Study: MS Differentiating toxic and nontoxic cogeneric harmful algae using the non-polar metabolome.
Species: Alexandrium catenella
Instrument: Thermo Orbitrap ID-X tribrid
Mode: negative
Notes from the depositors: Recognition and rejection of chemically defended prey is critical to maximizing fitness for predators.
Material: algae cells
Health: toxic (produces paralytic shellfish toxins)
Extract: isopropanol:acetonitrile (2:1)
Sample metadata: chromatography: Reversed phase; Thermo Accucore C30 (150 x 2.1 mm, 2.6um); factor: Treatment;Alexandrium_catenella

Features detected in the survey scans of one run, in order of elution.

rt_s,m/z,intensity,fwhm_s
187,700.462,7.8e4,4
187,565.047,7.5e4,7
188,644.474,1.3e5,3
188,944.572,1.3e5,6
188,776.486,1.0e5,6
188,970.527,7.0e4,4
188,471.400,7.3e4,4
189,593.405,3.8e5,3
189,853.511,2.2e5,4
189,1609.996,1.8e5,4
189,861.548,1.4e5,5
189,830.498,1.0e5,6
189,529.031,7.6e4,7
189,619.019,7.6e4,11
189,933.499,7.6e4,5
190,1559.981,3.3e5,3
190,1055.596,3.3e5,4
190,939.530,3.0e5,4
190,541.370,1.7e5,4
190,523.365,1.3e5,3
190,741.471,9.6e4,4
190,603.405,8.7e4,3
190,433.012,7.7e4,14
190,399.009,7.3e4,7
190,1253.824,2.4e5,2
190,881.470,2.1e5,3
190,673.468,1.8e5,8
190,427.391,1.7e5,3
190,696.542,1.6e5,7
190,455.353,1.5e5,4
190,1413.694,1.4e5,4
190,789.495,1.4e5,4
190,345.104,1.4e5,6
190,1595.055,9.5e4,2
190,776.553,9.1e4,3
190,878.517,8.9e4,8
190,615.463,8.1e4,3
190,609.390,7.7e4,6
190,761.406,7.2e4,3
190,877.512,7.0e4,3
191,692.421,4.3e5,3
191,409.311,4.0e5,3
191,766.476,3.7e5,3
191,955.564,2.8e5,3
191,680.510,2.5e5,3
191,299.099,2.5e5,4
191,863.499,2.5e5,5
191,879.503,2.4e5,3
191,293.176,1.5e5,5
191,639.382,1.5e5,3
191,985.518,1.4e5,3
191,1577.957,1.1e5,2
191,231.932,1.0e5,3
191,1117.617,9.7e4,3
191,663.448,9.1e4,7
191,577.031,8.1e4,4
191,914.579,8.0e4,4
191,816.517,7.8e4,4
191,887.532,2.8e5,3
191,635.464,2.5e5,4
191,666.495,2.1e5,3
191,1009.588,1.8e5,3
191,711.505,1.7e5,4
191,1528.946,1.7e5,3
191,577.483,1.5e5,3
191,950.529,1.0e5,2
191,662.500,8.5e4,4
191,874.605,7.5e4,7
191,859.569,7.2e4,3
191,264.991,7.0e4,4
192,1143.633,3.3e5,4
192,885.499,2.7e5,3
192,574.450,2.4e5,4
192,485.433,2.0e5,4
192,807.482,1.5e5,2
192,1635.064,2.3e5,3
192,239.060,1.2e5,2
192,351.008,1.1e5,4
192,1521.009,8.8e4,3
192,814.548,8.6e4,5
192,268.986,7.8e4,7
192,595.021,7.5e4,4
193,1689.110,1.6e5,2
193,832.512,1.0e5,4
193,685.443,8.2e4,3
194,1065.272,1.0e5,3
195,906.567,3.1e5,4
195,1856.180,8.8e4,2
195,1803.162,7.2e4,2
195,459.327,3.2e5,4
195,1490.075,1.9e5,3
195,837.516,1.6e5,4
195,772.558,1.3e5,4
195,856.573,9.9e4,4
195,701.023,7.1e4,7
196,833.553,1.2e5,13
196,625.516,1.4e5,7
196,818.496,1.3e5,3
196,856.563,9.0e4,7
196,857.561,8.5e4,6
